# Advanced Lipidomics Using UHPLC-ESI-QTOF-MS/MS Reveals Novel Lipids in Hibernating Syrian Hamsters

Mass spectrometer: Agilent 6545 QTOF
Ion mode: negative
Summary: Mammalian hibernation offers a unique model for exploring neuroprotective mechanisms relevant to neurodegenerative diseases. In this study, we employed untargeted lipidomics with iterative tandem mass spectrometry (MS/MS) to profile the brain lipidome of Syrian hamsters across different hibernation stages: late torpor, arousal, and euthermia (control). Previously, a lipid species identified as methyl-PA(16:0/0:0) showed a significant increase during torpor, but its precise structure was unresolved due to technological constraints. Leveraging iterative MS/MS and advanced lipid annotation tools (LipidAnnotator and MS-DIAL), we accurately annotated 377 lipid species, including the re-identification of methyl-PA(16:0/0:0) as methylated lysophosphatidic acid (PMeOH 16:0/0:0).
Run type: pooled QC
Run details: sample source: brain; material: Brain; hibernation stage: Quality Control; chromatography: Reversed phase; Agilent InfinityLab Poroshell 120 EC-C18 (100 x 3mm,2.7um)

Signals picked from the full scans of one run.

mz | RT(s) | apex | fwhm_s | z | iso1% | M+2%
704.273 | 510 | 1.4e3 | 9 | - | - | -
764.294 | 511 | 1.1e3 | 11 | 1 | 38 | -
796.547 | 511 | 9.6e2 | 8 | 1 | 56 | -
776.522 | 511 | 5.9e3 | 7 | 1 | 51 | -
858.525 | 511 | 3.8e3 | 15 | 1 | 54 | -
395.313 | 511 | 2.4e3 | 38 | - | - | -
516.301 | 511 | 7.4e2 | 42 | - | - | -
850.593 | 512 | 8.0e2 | 8 | - | - | -
763.515 | 512 | 1.0e3 | 10 | - | - | -
482.298 | 513 | 9.8e2 | 38 | - | - | -
751.527 | 513 | 2.8e3 | 9 | - | - | -
889.638 | 513 | 1.0e3 | 5 | - | - | -
778.529 | 513 | 7.8e2 | 10 | - | - | -
771.521 | 513 | 7.5e2 | 8 | - | - | -
940.527 | 514 | 1.7e3 | 15 | 1 | 58 | 33
120.039 | 514 | 1.1e3 | 46 | - | - | -
715.972 | 514 | 1.6e3 | 84 | - | - | -
752.528 | 515 | 1.8e3 | 9 | 1 | 42 | -
455.278 | 515 | 9.0e2 | 61 | - | - | -
167.975 | 515 | 1.2e3 | 47 | - | - | -
945.567 | 516 | 1.6e3 | 9 | 1 | 66 | 24
521.274 | 516 | 1.6e3 | 82 | - | - | -
1022.530 | 516 | 7.6e2 | 15 | 1 | 67 | -
1027.569 | 516 | 9.4e2 | 8 | - | - | -
776.579 | 517 | 9.5e2 | 14 | - | - | -
396.315 | 517 | 8.5e2 | 28 | - | - | -
228.937 | 517 | 8.5e2 | 11 | - | - | -
892.606 | 518 | 2.0e3 | 11 | - | - | -
972.602 | 518 | 7.8e2 | 8 | 1 | 50 | 41
702.508 | 518 | 8.5e2 | 7 | - | - | -
582.368 | 519 | 9.9e2 | 24 | - | - | -
893.608 | 519 | 9.8e2 | 11 | - | - | -
891.605 | 520 | 4.4e3 | 8 | - | - | -
880.525 | 521 | 1.9e3 | 11 | - | - | -
626.303 | 521 | 1.1e3 | 10 | - | - | -
102.974 | 521 | 7.4e2 | 27 | - | - | -
889.581 | 521 | 1.3e3 | 12 | - | - | -
309.172 | 521 | 1.0e3 | 37 | - | - | -
304.046 | 521 | 8.2e2 | 53 | - | - | -
936.533 | 522 | 6.1e3 | 11 | 1 | 57 | 19
1018.536 | 522 | 2.8e3 | 10 | 1 | 57 | -
672.496 | 522 | 1.5e3 | 10 | - | - | -
566.283 | 522 | 1.3e3 | 8 | - | - | -
708.307 | 522 | 1.0e3 | 11 | - | - | -
830.489 | 522 | 9.0e2 | 9 | - | - | -
790.310 | 522 | 7.6e2 | 8 | - | - | -
857.513 | 522 | 1.5e3 | 9 | - | - | -
730.289 | 522 | 1.0e3 | 10 | 1 | 52 | -
881.527 | 522 | 1.0e3 | 10 | - | - | -
804.610 | 523 | 2.7e3 | 9 | - | - | -
1100.538 | 523 | 1.8e3 | 9 | 1 | 49 | -
868.601 | 523 | 9.0e2 | 25 | - | - | -
918.488 | 523 | 7.5e2 | 10 | - | - | -
941.003 | 523 | 4.5e3 | 98 | - | - | -
1516.117 | 523 | 1.4e3 | 7 | 1 | 100 | 66
862.516 | 523 | 1.2e3 | 7 | - | - | -
907.593 | 523 | 1.1e3 | 8 | - | - | -
1048.805 | 523 | 7.7e2 | 6 | 1 | 68 | -
788.586 | 524 | 4.1e3 | 7 | 1 | 45 | 16
827.601 | 524 | 4.0e3 | 7 | - | - | -
874.534 | 524 | 3.4e3 | 7 | 1 | 55 | -
648.286 | 524 | 1.7e3 | 12 | - | - | -
824.509 | 524 | 1.5e3 | 7 | 1 | 46 | -
870.644 | 524 | 1.3e3 | 7 | 1 | 47 | -
1020.774 | 524 | 1.3e3 | 7 | 1 | 68 | -
1034.790 | 524 | 1.1e3 | 7 | 1 | 67 | -
962.528 | 524 | 9.3e2 | 10 | - | - | -
468.281 | 524 | 4.1e3 | 34 | - | - | -
824.585 | 524 | 2.7e3 | 9 | 1 | 55 | 19
822.515 | 524 | 1.5e3 | 9 | - | - | -
768.579 | 524 | 1.4e3 | 7 | - | - | -
826.551 | 524 | 1.2e3 | 8 | - | - | -
787.587 | 524 | 1.0e3 | 7 | - | - | -
894.521 | 524 | 8.5e2 | 11 | - | - | -
1068.773 | 524 | 8.0e2 | 7 | - | - | -
976.525 | 524 | 7.6e2 | 12 | - | - | -
902.565 | 525 | 5.8e3 | 7 | 1 | 56 | 26
119.923 | 525 | 1.9e3 | 56 | - | - | -
988.591 | 525 | 1.8e3 | 9 | 1 | 61 | -
813.569 | 525 | 1.7e3 | 11 | 1 | 62 | 25
816.551 | 525 | 9.3e2 | 9 | 1 | 45 | -
1054.758 | 525 | 8.0e2 | 7 | 1 | 59 | -
740.522 | 525 | 3.7e3 | 9 | 1 | 38 | -
966.610 | 525 | 2.9e3 | 8 | 1 | 58 | 22
906.590 | 525 | 1.8e3 | 8 | - | - | -
1070.594 | 525 | 8.4e2 | 9 | - | - | -
885.610 | 526 | 3.0e3 | 9 | - | - | -
101.933 | 526 | 2.4e3 | 58 | - | - | -
846.525 | 526 | 2.4e3 | 8 | 1 | 52 | 26
997.012 | 526 | 1.5e3 | 103 | - | - | -
905.620 | 526 | 1.3e3 | 8 | - | - | -
823.519 | 526 | 8.4e2 | 7 | - | - | -
120.923 | 526 | 7.9e2 | 45 | - | - | -
928.528 | 527 | 1.0e3 | 9 | - | - | -
405.285 | 527 | 8.3e2 | 41 | - | - | -
471.280 | 527 | 1.2e3 | 57 | - | - | -
443.259 | 527 | 1.1e3 | 73 | - | - | -
904.617 | 528 | 2.4e3 | 10 | - | - | -
750.534 | 528 | 1.5e3 | 10 | - | - | -
831.527 | 529 | 1.5e3 | 12 | 1 | 42 | -
681.530 | 529 | 1.3e3 | 35 | - | - | -
856.528 | 529 | 1.3e3 | 4 | - | - | -
115.920 | 530 | 1.8e3 | 39 | - | - | -
912.525 | 530 | 1.2e3 | 12 | 1 | 66 | -
942.005 | 530 | 1.0e3 | 64 | - | - | -
830.524 | 530 | 2.7e3 | 11 | - | - | -
850.592 | 530 | 7.4e2 | 17 | 1 | 71 | -
178.944 | 530 | 7.4e2 | 23 | - | - | -
168.971 | 531 | 4.0e3 | 70 | - | - | -
661.534 | 531 | 9.3e2 | 8 | - | - | -
994.523 | 531 | 9.0e2 | 11 | - | - | -
102.931 | 531 | 8.7e2 | 40 | - | - | -
582.507 | 532 | 1.0e3 | 8 | - | - | -
704.273 | 532 | 9.7e2 | 7 | - | - | -
616.430 | 533 | 1.7e3 | 6 | - | - | -
669.458 | 533 | 1.2e3 | 8 | - | - | -
497.435 | 533 | 9.3e2 | 8 | - | - | -
519.282 | 533 | 8.1e2 | 30 | - | - | -
285.270 | 533 | 2.3e3 | 115 | - | - | -
618.429 | 533 | 1.7e3 | 7 | 1 | 39 | -
668.455 | 533 | 1.7e3 | 7 | - | - | -
696.486 | 534 | 2.3e3 | 7 | 1 | 58 | -
158.975 | 534 | 2.0e3 | 12 | - | - | -
1050.523 | 534 | 1.8e3 | 7 | 1 | 53 | 25
728.522 | 534 | 1.3e3 | 12 | - | - | -
130.943 | 534 | 1.2e3 | 6 | - | - | -
682.292 | 534 | 8.7e2 | 7 | - | - | -
848.679 | 534 | 7.7e2 | 7 | 1 | 76 | -
826.595 | 534 | 1.3e3 | 7 | - | - | -
807.495 | 534 | 1.3e3 | 7 | - | - | -
540.267 | 534 | 1.2e3 | 8 | 1 | 51 | -
868.473 | 534 | 8.8e2 | 6 | - | - | -
842.726 | 534 | 8.2e2 | 8 | 1 | 69 | -
617.433 | 534 | 8.0e2 | 7 | - | - | -
621.522 | 535 | 3.5e3 | 8 | - | - | -
968.521 | 535 | 2.7e3 | 8 | 1 | 59 | -
792.744 | 535 | 1.6e3 | 7 | 1 | 64 | -
622.270 | 535 | 1.5e3 | 8 | 1 | 37 | -
828.710 | 535 | 9.5e2 | 8 | 1 | 65 | -
780.472 | 535 | 8.1e2 | 7 | - | - | -
652.503 | 535 | 2.2e3 | 9 | 1 | 23 | -
820.775 | 535 | 1.9e3 | 7 | 1 | 66 | -
814.696 | 535 | 1.4e3 | 7 | 1 | 52 | 26
780.515 | 535 | 1.3e3 | 12 | 1 | 52 | -
862.695 | 535 | 1.1e3 | 7 | - | - | -
764.293 | 535 | 7.6e2 | 7 | - | - | -
471.333 | 536 | 1.8e3 | 123 | - | - | -
600.288 | 536 | 1.2e3 | 8 | - | - | -
752.522 | 536 | 4.6e3 | 9 | 1 | 44 | -
121.029 | 537 | 1.5e3 | 20 | - | - | -
1453.109 | 537 | 8.7e2 | 6 | 1 | 86 | -
897.609 | 538 | 1.7e3 | 6 | - | - | -
836.577 | 538 | 9.9e2 | 2 | - | - | -
495.441 | 538 | 9.4e2 | 11 | 1 | 39 | -
916.529 | 538 | 7.7e2 | 14 | 1 | 65 | -
893.596 | 538 | 2.8e3 | 7 | 1 | 45 | 22
1117.622 | 538 | 2.1e3 | 6 | 1 | 47 | -
979.611 | 538 | 1.2e3 | 7 | - | - | -
172.956 | 538 | 9.2e2 | 17 | - | - | -
889.580 | 538 | 8.2e2 | 8 | - | - | -
896.612 | 538 | 7.9e2 | 7 | - | - | -
747.526 | 539 | 2.1e3 | 10 | - | - | -
890.599 | 539 | 2.0e3 | 8 | 1 | 55 | -
811.593 | 539 | 1.8e3 | 7 | 1 | 51 | -
847.568 | 539 | 1.0e3 | 8 | 1 | 86 | 59
942.544 | 539 | 9.9e2 | 7 | 1 | 49 | -
1057.601 | 539 | 9.0e2 | 6 | 1 | 58 | -
887.594 | 539 | 7.6e2 | 8 | - | - | -
1035.620 | 539 | 4.8e3 | 7 | 1 | 55 | 19
767.546 | 539 | 1.8e3 | 10 | - | - | -
726.506 | 539 | 1.6e3 | 7 | 1 | 45 | -
814.605 | 539 | 1.3e3 | 7 | - | - | -
975.599 | 539 | 1.3e3 | 7 | - | - | -
624.504 | 539 | 1.2e3 | 6 | 1 | 56 | -
898.609 | 539 | 7.7e2 | 7 | - | - | -
790.543 | 540 | 6.0e3 | 22 | 1 | 49 | -
815.606 | 540 | 5.0e3 | 7 | 1 | 47 | 12
1520.209 | 540 | 1.3e3 | 5 | 1 | 96 | 41
842.591 | 540 | 1.2e3 | 13 | 1 | 69 | -
287.993 | 540 | 7.9e2 | 25 | - | - | -
765.567 | 540 | 2.1e3 | 7 | - | - | -
839.562 | 541 | 5.2e3 | 15 | - | - | -
860.541 | 541 | 2.2e3 | 12 | 1 | 51 | 28
644.502 | 541 | 1.3e3 | 7 | 1 | 44 | -
715.575 | 541 | 1.1e3 | 8 | 1 | 49 | -
774.543 | 542 | 5.4e3 | 9 | - | - | -
766.539 | 542 | 3.1e3 | 11 | - | - | -
154.947 | 542 | 1.1e3 | 16 | - | - | -
1523.172 | 543 | 2.3e3 | 6 | 1 | 86 | 44
1605.176 | 543 | 1.2e3 | 7 | 1 | 75 | 50
819.574 | 544 | 2.3e3 | 9 | - | - | -
770.530 | 544 | 9.4e2 | 12 | 1 | 45 | -
729.468 | 544 | 2.1e3 | 12 | 1 | 42 | 17
718.538 | 544 | 1.2e3 | 13 | 1 | 44 | -
982.577 | 544 | 1.1e3 | 11 | - | - | -
768.533 | 545 | 2.2e3 | 12 | - | - | -
1608.139 | 545 | 1.6e3 | 8 | 1 | 106 | 51
1526.136 | 545 | 3.4e3 | 8 | 1 | 96 | 49
817.572 | 546 | 1.3e3 | 12 | - | - | -
877.553 | 546 | 1.2e3 | 9 | 1 | 43 | -
897.564 | 546 | 8.8e2 | 11 | 1 | 67 | -
1038.584 | 546 | 4.5e3 | 13 | 1 | 47 | 20
769.535 | 546 | 1.3e3 | 11 | - | - | -
850.534 | 546 | 1.2e3 | 13 | 1 | 50 | 53
1121.589 | 546 | 7.9e2 | 15 | - | - | -
978.563 | 547 | 7.8e2 | 14 | - | - | -
796.582 | 547 | 1.1e3 | 11 | - | - | -
972.557 | 547 | 8.4e2 | 11 | - | - | -
811.471 | 548 | 1.0e3 | 12 | - | - | -
687.544 | 548 | 8.7e2 | 12 | - | - | -
832.534 | 549 | 3.3e3 | 12 | - | - | -
1482.088 | 549 | 2.6e3 | 9 | 1 | 98 | 46
856.528 | 549 | 2.5e3 | 12 | 1 | 48 | -
896.559 | 549 | 1.8e3 | 13 | - | - | -
639.567 | 549 | 1.2e3 | 18 | - | - | -
1564.091 | 549 | 1.1e3 | 9 | 1 | 116 | 56
1120.587 | 549 | 1.4e3 | 13 | - | - | -
801.564 | 549 | 9.2e2 | 8 | - | - | -
912.533 | 550 | 5.0e3 | 10 | 1 | 52 | 21
831.592 | 550 | 1.3e3 | 6 | 1 | 54 | -
868.607 | 550 | 4.4e3 | 16 | 1 | 59 | 20
833.453 | 550 | 1.5e3 | 14 | 1 | 47 | -
828.619 | 550 | 1.3e3 | 9 | 1 | 59 | -
833.517 | 550 | 1.1e3 | 7 | - | - | -
648.285 | 550 | 1.0e3 | 7 | - | - | -
846.508 | 550 | 9.4e2 | 9 | 1 | 50 | -
951.613 | 550 | 8.0e2 | 15 | - | - | -
938.535 | 550 | 7.9e2 | 16 | - | - | -
768.598 | 551 | 4.1e3 | 9 | 1 | 53 | 16
994.537 | 551 | 1.7e3 | 9 | 1 | 58 | 45
566.283 | 551 | 8.6e2 | 10 | 1 | 40 | -
888.623 | 551 | 2.5e3 | 8 | 1 | 60 | -
151.995 | 551 | 1.5e3 | 7 | - | - | -
804.574 | 551 | 1.4e3 | 7 | - | - | -
974.532 | 551 | 1.3e3 | 8 | - | - | -
760.527 | 552 | 2.1e3 | 12 | - | - | -
950.610 | 552 | 1.1e3 | 14 | - | - | -
1076.539 | 552 | 8.9e2 | 9 | 1 | 60 | -
396.392 | 553 | 2.7e3 | 24 | 1 | 20 | -
628.550 | 553 | 1.6e3 | 9 | 1 | 42 | -
892.529 | 553 | 2.8e3 | 8 | 1 | 57 | 19
697.516 | 554 | 2.3e3 | 10 | - | - | -
761.531 | 554 | 9.8e2 | 11 | - | - | -
1552.149 | 554 | 7.6e2 | 10 | - | - | -
812.603 | 555 | 5.1e3 | 8 | 1 | 52 | -
1476.122 | 555 | 8.7e2 | 8 | 1 | 86 | 45
762.564 | 555 | 6.3e3 | 9 | 1 | 48 | -
974.609 | 555 | 4.0e3 | 8 | 1 | 56 | 19
790.587 | 555 | 3.2e3 | 4 | - | - | -
1056.612 | 555 | 1.3e3 | 7 | 1 | 74 | 36
811.606 | 555 | 1.3e3 | 8 | - | - | -
772.590 | 555 | 1.0e3 | 7 | 1 | 40 | -
840.579 | 556 | 4.0e3 | 8 | 1 | 50 | -
726.534 | 556 | 1.1e3 | 23 | - | - | -
806.529 | 556 | 8.5e2 | 8 | 1 | 59 | -
1508.103 | 556 | 8.5e2 | 7 | 1 | 109 | 55
1553.153 | 556 | 8.2e2 | 7 | 1 | 57 | -
764.564 | 557 | 2.3e3 | 9 | 1 | 51 | -
1312.055 | 559 | 8.1e2 | 7 | - | - | -
796.547 | 559 | 1.4e3 | 21 | - | - | -
842.588 | 559 | 1.1e3 | 16 | - | - | -
610.525 | 559 | 8.3e2 | 6 | - | - | -
647.539 | 560 | 3.3e3 | 12 | - | - | -
740.522 | 560 | 1.5e3 | 10 | - | - | -
582.525 | 560 | 1.3e3 | 9 | 1 | 35 | -
581.393 | 560 | 1.6e3 | 52 | - | - | -
840.710 | 560 | 1.1e3 | 11 | 1 | 71 | 28
854.726 | 560 | 1.0e3 | 11 | - | - | -
1548.119 | 560 | 7.7e2 | 18 | - | - | -
608.524 | 561 | 3.7e3 | 8 | 1 | 38 | -
847.794 | 561 | 8.4e2 | 9 | - | - | -
1661.173 | 561 | 3.4e3 | 12 | 1 | 57 | -
858.547 | 561 | 1.5e3 | 19 | 1 | 49 | -
646.552 | 561 | 1.2e3 | 8 | - | - | -
642.445 | 561 | 7.7e2 | 9 | - | - | -
882.546 | 562 | 9.9e2 | 19 | - | - | -
744.554 | 562 | 1.8e3 | 15 | - | - | -
590.512 | 562 | 1.1e3 | 10 | 1 | 41 | -
846.790 | 562 | 1.1e3 | 11 | - | - | -
741.526 | 562 | 1.0e3 | 9 | - | - | -
774.543 | 563 | 4.7e3 | 11 | - | - | -
903.596 | 563 | 2.2e3 | 11 | - | - | -
628.528 | 563 | 1.4e3 | 10 | - | - | -
1660.170 | 563 | 3.2e3 | 11 | - | - | -
843.589 | 563 | 1.8e3 | 15 | - | - | -
123.968 | 563 | 1.1e3 | 15 | - | - | -
794.549 | 564 | 3.1e3 | 28 | 1 | 49 | -
1581.174 | 564 | 1.9e3 | 10 | 1 | 32 | -
772.527 | 564 | 1.5e3 | 8 | 1 | 55 | -
798.581 | 564 | 1.1e3 | 13 | - | - | -
925.591 | 564 | 8.4e2 | 17 | - | - | -
621.473 | 565 | 4.9e3 | 25 | - | - | -
775.546 | 565 | 2.3e3 | 12 | - | - | -
690.507 | 565 | 1.8e3 | 8 | 1 | 39 | -
822.570 | 565 | 1.7e3 | 16 | - | - | -
580.395 | 566 | 3.0e3 | 59 | - | - | -
916.570 | 566 | 1.3e3 | 17 | - | - | -
521.367 | 566 | 1.0e3 | 51 | 1 | 50 | -
745.557 | 566 | 8.3e2 | 18 | 1 | 47 | -
876.548 | 566 | 1.5e3 | 22 | - | - | -
998.573 | 566 | 8.6e2 | 17 | - | - | -
756.487 | 567 | 1.4e3 | 18 | 1 | 37 | -
918.619 | 567 | 8.4e2 | 13 | - | - | -
1065.602 | 568 | 3.0e3 | 18 | - | - | -
848.541 | 568 | 1.9e3 | 9 | 1 | 45 | -
1005.582 | 568 | 7.6e2 | 8 | - | - | -
755.483 | 568 | 2.8e3 | 18 | - | - | -
815.563 | 568 | 2.0e3 | 41 | - | - | -
751.546 | 568 | 1.8e3 | 9 | - | - | -
837.486 | 568 | 1.3e3 | 19 | - | - | -
903.593 | 569 | 1.8e3 | 5 | - | - | -
860.471 | 569 | 1.0e3 | 8 | - | - | -
1064.599 | 569 | 5.2e3 | 19 | - | - | -
922.575 | 569 | 1.8e3 | 18 | 1 | 65 | -
1146.602 | 569 | 1.5e3 | 10 | 1 | 59 | 21
1004.578 | 569 | 9.8e2 | 10 | - | - | -
941.471 | 569 | 8.9e2 | 8 | - | - | -
814.559 | 570 | 4.3e3 | 42 | - | - | -
1066.605 | 570 | 1.0e3 | 19 | - | - | -
859.468 | 571 | 1.8e3 | 12 | - | - | -
723.519 | 571 | 1.4e3 | 12 | - | - | -
760.527 | 572 | 4.5e3 | 10 | 1 | 47 | 20
1550.114 | 573 | 2.2e3 | 7 | 1 | 88 | 50
1632.117 | 573 | 8.1e2 | 8 | 1 | 109 | 74
1119.553 | 575 | 9.4e2 | 12 | - | - | -
895.528 | 575 | 8.7e2 | 11 | - | - | -
898.536 | 576 | 3.5e3 | 12 | 1 | 52 | -
562.311 | 576 | 7.6e2 | 11 | - | - | -
936.499 | 576 | 7.5e2 | 12 | - | - | -
888.518 | 576 | 1.6e3 | 11 | 1 | 60 | 32
1118.549 | 576 | 1.6e3 | 13 | - | - | -
584.293 | 576 | 1.3e3 | 12 | - | - | -
970.531 | 576 | 9.9e2 | 14 | 1 | 60 | -
910.491 | 576 | 7.7e2 | 23 | - | - | -
1582.083 | 577 | 2.7e3 | 7 | 1 | 107 | -
875.525 | 577 | 2.5e3 | 12 | - | - | -
744.598 | 577 | 2.5e3 | 9 | - | - | -
1604.065 | 577 | 2.2e3 | 8 | 1 | 99 | 53
912.533 | 577 | 1.3e3 | 14 | - | - | -
748.299 | 577 | 7.4e2 | 11 | - | - | -
726.317 | 577 | 1.1e3 | 11 | 1 | 43 | -
994.535 | 577 | 9.2e2 | 13 | - | - | -
1577.132 | 577 | 8.7e2 | 10 | - | - | -
1036.547 | 578 | 3.9e3 | 13 | 1 | 61 | 22
644.315 | 578 | 1.5e3 | 10 | - | - | -
848.497 | 578 | 1.4e3 | 12 | - | - | -
897.539 | 578 | 1.3e3 | 12 | - | - | -
875.552 | 578 | 1.7e3 | 10 | - | - | -
666.296 | 578 | 1.5e3 | 12 | 1 | 36 | -
1584.090 | 578 | 1.4e3 | 8 | 1 | 35 | -
894.523 | 578 | 1.3e3 | 11 | - | - | -
913.536 | 578 | 8.7e2 | 10 | - | - | -
745.601 | 579 | 1.1e3 | 9 | 1 | 41 | -
780.575 | 579 | 1.0e3 | 9 | 1 | 55 | 53
804.619 | 579 | 8.5e2 | 10 | 1 | 61 | -
830.612 | 579 | 8.3e2 | 5 | 1 | 47 | -
900.544 | 579 | 8.2e2 | 10 | - | - | -
807.594 | 579 | 1.1e3 | 11 | 1 | 60 | -
960.604 | 579 | 8.9e2 | 11 | 1 | 75 | -
981.543 | 579 | 8.5e2 | 12 | - | - | -
1576.130 | 579 | 7.8e2 | 10 | - | - | -
849.500 | 580 | 7.9e2 | 10 | - | - | -
986.620 | 580 | 3.8e3 | 10 | 1 | 56 | 21
523.451 | 581 | 2.9e3 | 9 | 1 | 39 | -
1068.623 | 581 | 9.6e2 | 8 | 1 | 67 | -
1010.617 | 581 | 8.0e2 | 13 | - | - | -
737.531 | 581 | 7.4e2 | 11 | - | - | -
711.532 | 582 | 8.0e2 | 10 | - | - | -
736.527 | 583 | 1.3e3 | 11 | - | - | -
881.532 | 583 | 1.6e3 | 10 | - | - | -
1090.612 | 583 | 1.5e3 | 12 | - | - | -
1008.610 | 584 | 2.7e3 | 18 | 1 | 65 | -
605.477 | 584 | 5.3e3 | 12 | 1 | 35 | -
962.531 | 584 | 1.4e3 | 11 | - | - | -
1091.615 | 585 | 7.6e2 | 16 | - | - | -
880.528 | 585 | 2.9e3 | 12 | - | - | -
213.058 | 585 | 1.5e3 | 52 | - | - | -
951.612 | 586 | 5.5e3 | 11 | 1 | 40 | -
765.542 | 586 | 9.5e2 | 10 | - | - | -
816.555 | 587 | 3.4e3 | 10 | - | - | -
812.624 | 587 | 1.2e3 | 10 | 1 | 58 | -
805.498 | 587 | 9.5e2 | 8 | 1 | 60 | -
871.610 | 588 | 1.8e3 | 11 | 1 | 41 | -
1115.618 | 588 | 1.1e3 | 11 | - | - | -
972.590 | 588 | 7.5e2 | 11 | - | - | -
1033.615 | 588 | 2.6e3 | 9 | 1 | 41 | 18
817.557 | 588 | 1.8e3 | 11 | - | - | -
681.530 | 588 | 8.3e2 | 21 | - | - | -
876.621 | 589 | 1.2e3 | 9 | 1 | 64 | -
909.484 | 589 | 1.2e3 | 9 | - | - | -
127.076 | 589 | 1.1e3 | 36 | - | - | -
654.566 | 589 | 7.8e2 | 11 | 1 | 56 | -
171.065 | 589 | 1.9e3 | 51 | - | - | -
1114.614 | 589 | 1.5e3 | 12 | - | - | -
1032.612 | 590 | 4.4e3 | 10 | - | - | -
596.544 | 590 | 1.6e3 | 21 | - | - | -
976.613 | 590 | 9.9e2 | 17 | - | - | -
102.974 | 590 | 8.1e2 | 83 | - | - | -
1196.615 | 590 | 7.9e2 | 10 | - | - | -
345.014 | 591 | 7.7e2 | 14 | - | - | -
